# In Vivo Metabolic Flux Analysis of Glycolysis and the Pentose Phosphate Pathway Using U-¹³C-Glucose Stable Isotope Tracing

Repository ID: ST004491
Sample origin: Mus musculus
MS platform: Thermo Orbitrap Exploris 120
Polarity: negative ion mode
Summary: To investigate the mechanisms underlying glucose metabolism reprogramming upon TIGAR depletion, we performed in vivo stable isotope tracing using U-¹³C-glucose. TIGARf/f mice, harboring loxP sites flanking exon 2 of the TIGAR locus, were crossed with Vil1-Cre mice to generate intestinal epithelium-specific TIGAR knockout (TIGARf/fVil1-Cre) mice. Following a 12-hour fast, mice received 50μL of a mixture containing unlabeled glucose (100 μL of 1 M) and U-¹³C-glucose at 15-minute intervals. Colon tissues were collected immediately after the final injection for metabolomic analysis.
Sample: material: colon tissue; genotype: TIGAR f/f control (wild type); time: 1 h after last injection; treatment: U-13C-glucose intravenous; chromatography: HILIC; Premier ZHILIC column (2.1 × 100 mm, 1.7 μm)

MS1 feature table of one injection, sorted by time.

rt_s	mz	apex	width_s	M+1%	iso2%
177	146.9660	1.2e6	8	-	-
177	162.0561	1.0e6	2	11	-
177	92.0345	5.8e5	6	-	-
177	154.9474	2.8e5	3	-	-
177	160.0404	2.2e5	2	-	-
177	112.0517	4.4e5	2	-	-
178	116.9725	2.2e5	2	-	-
178	194.9058	5.8e5	5	-	-
178	168.8362	2.9e5	2	-	-
178	203.0231	3.5e5	14	-	-
178	154.9474	2.6e5	5	-	-
178	87.0087	2.2e5	2	9	-
179	99.0087	2.0e5	4	-	-
179	217.0030	1.3e6	18	8	-
179	129.0194	1.2e6	3	5	-
179	168.8363	2.8e5	2	-	-
179	296.0082	2.6e5	3	11	-
179	174.0170	2.4e5	3	9	-
180	350.1093	9.3e5	5	18	4
180	112.0518	3.8e5	2	-	-
180	87.0087	3.1e5	4	-	-
180	234.9758	5.5e5	3	-	-
182	256.0677	3.7e5	3	12	15
182	196.0591	2.3e5	2	10	-
182	173.0091	2.1e5	3	-	-
182	85.0043	4.3e5	1	-	-
182	116.0719	3.5e5	2	-	-
182	134.0472	2.2e5	2	-	-
183	189.0404	8.2e5	1	-	-
183	134.8947	7.7e5	4	-	-
183	154.9474	2.6e5	1	-	-
183	173.0091	1.9e5	1	-	-
184	189.0404	9.8e5	1	-	-
184	158.9394	2.9e5	2	-	-
184	154.9474	2.6e5	2	-	-
184	134.0472	2.1e5	1	-	-
184	181.0699	1.8e5	1	-	-
185	163.0400	2.2e5	1	-	-
185	194.9058	5.8e5	5	-	-
185	262.0697	3.1e5	4	13	-
185	284.0517	1.7e5	4	-	-
186	202.0485	3.3e5	4	11	-
186	265.0442	2.6e5	3	11	-
186	218.0225	2.6e5	3	-	-
186	238.0252	2.3e5	3	-	-
186	74.0247	1.7e5	3	-	-
186	322.1144	1.9e5	3	18	-
186	99.0087	1.7e5	6	-	-
186	163.0401	1.8e5	2	13	-
186	85.0043	4.1e5	4	-	-
186	154.9474	2.4e5	1	-	-
187	235.9737	4.9e5	11	-	-
187	134.0472	2.2e5	3	-	-
187	234.9758	6.3e5	11	-	-
188	85.0043	4.7e5	4	-	-
189	146.9660	1.3e6	10	-	-
189	154.9474	2.7e5	2	-	-
189	119.9470	3.8e5	19	-	-
190	112.0517	4.0e5	4	-	-
190	143.9915	3.0e5	11	-	-
190	154.9474	2.8e5	4	-	-
190	141.0170	1.5e6	27	5	-
191	360.0715	1.2e6	3	13	2
191	158.9391	3.9e5	2	-	-
191	134.0472	2.5e5	5	-	-
192	134.8947	1.2e6	2	-	-
192	85.0043	4.6e5	5	-	-
192	116.9725	2.8e5	11	-	-
192	172.9579	2.4e5	8	-	-
192	181.0718	2.8e5	2	9	-
192	146.9660	1.2e6	2	-	-
192	119.9470	5.3e5	2	-	-
193	92.9280	5.7e5	1	-	-
193	142.9986	2.6e5	14	-	-
193	119.9470	7.2e5	2	-	-
193	94.9251	3.5e5	1	-	-
193	121.9441	2.1e5	2	-	-
193	194.9058	1.2e6	8	-	-
193	144.8663	4.8e5	1	-	-
194	146.8635	3.9e5	2	-	-
194	216.8804	2.9e5	1	-	-
194	167.0207	3.9e5	1	-	-
194	145.8639	2.1e5	2	-	-
194	189.8614	1.2e6	2	-	-
194	183.9308	1.1e6	1	-	-
194	195.8108	8.4e5	2	-	-
194	143.8685	5.8e5	2	-	-
194	191.8585	5.6e5	2	-	-
194	145.8656	4.0e5	2	-	-
194	186.9246	3.9e5	1	-	-
194	293.1757	3.9e5	1	19	-
194	193.8537	3.2e5	1	-	-
194	174.8271	2.7e5	2	-	-
194	258.8369	2.5e5	1	-	-
194	134.0472	2.5e5	2	-	-
194	191.8565	2.4e5	2	-	-
194	256.8364	2.1e5	1	-	-
194	215.0328	2.1e5	4	-	-
194	147.8611	2.0e5	2	-	-
194	252.8382	1.9e5	1	-	-
